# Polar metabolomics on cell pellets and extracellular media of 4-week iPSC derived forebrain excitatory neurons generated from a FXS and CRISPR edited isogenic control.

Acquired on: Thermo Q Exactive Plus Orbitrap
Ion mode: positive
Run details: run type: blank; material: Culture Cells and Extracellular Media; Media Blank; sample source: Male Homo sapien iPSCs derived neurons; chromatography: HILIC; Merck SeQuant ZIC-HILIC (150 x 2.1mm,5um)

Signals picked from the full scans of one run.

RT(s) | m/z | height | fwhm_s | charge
261 | 180.138 | 1.1e5 | 67 | -
261 | 214.108 | 5.9e4 | 47 | -
261 | 112.059 | 5.7e4 | 42 | -
261 | 91.051 | 5.6e4 | 39 | -
262 | 125.071 | 6.5e5 | 49 | -
262 | 202.108 | 4.3e5 | 24 | -
262 | 132.066 | 1.6e5 | 20 | -
262 | 97.992 | 6.1e4 | 46 | -
262 | 86.072 | 5.2e4 | 13 | -
262 | 560.470 | 4.8e4 | 22 | -
262 | 114.075 | 4.6e4 | 40 | -
262 | 169.072 | 4.4e4 | 13 | -
264 | 118.087 | 8.6e5 | 42 | -
264 | 89.108 | 1.1e5 | 52 | -
264 | 172.170 | 7.2e4 | 54 | -
264 | 91.095 | 5.3e4 | 33 | -
264 | 162.113 | 4.6e4 | 13 | -
264 | 186.222 | 4.3e4 | 49 | -
264 | 192.138 | 4.0e4 | 32 | -
264 | 190.098 | 4.0e4 | 10 | -
265 | 164.067 | 2.6e5 | 89 | -
265 | 149.092 | 2.0e5 | 14 | -
265 | 264.082 | 1.9e5 | 19 | -
265 | 134.118 | 1.5e5 | 21 | -
265 | 128.144 | 6.6e4 | 49 | -
265 | 125.038 | 6.5e4 | 49 | -
265 | 221.115 | 5.1e4 | 14 | -
265 | 223.169 | 5.0e4 | 9 | -
265 | 212.164 | 4.8e4 | 13 | -
267 | 184.097 | 1.6e5 | 24 | -
267 | 206.081 | 9.2e4 | 19 | -
267 | 156.150 | 7.3e4 | 49 | -
267 | 383.217 | 6.1e4 | 76 | -
267 | 136.112 | 5.0e4 | 44 | -
267 | 140.057 | 3.9e4 | 11 | -
268 | 186.149 | 4.4e4 | 36 | -
268 | 203.111 | 4.4e4 | 16 | -
268 | 122.060 | 3.9e4 | 6 | -
268 | 215.077 | 3.8e4 | 10 | -
270 | 88.113 | 4.3e5 | 56 | -
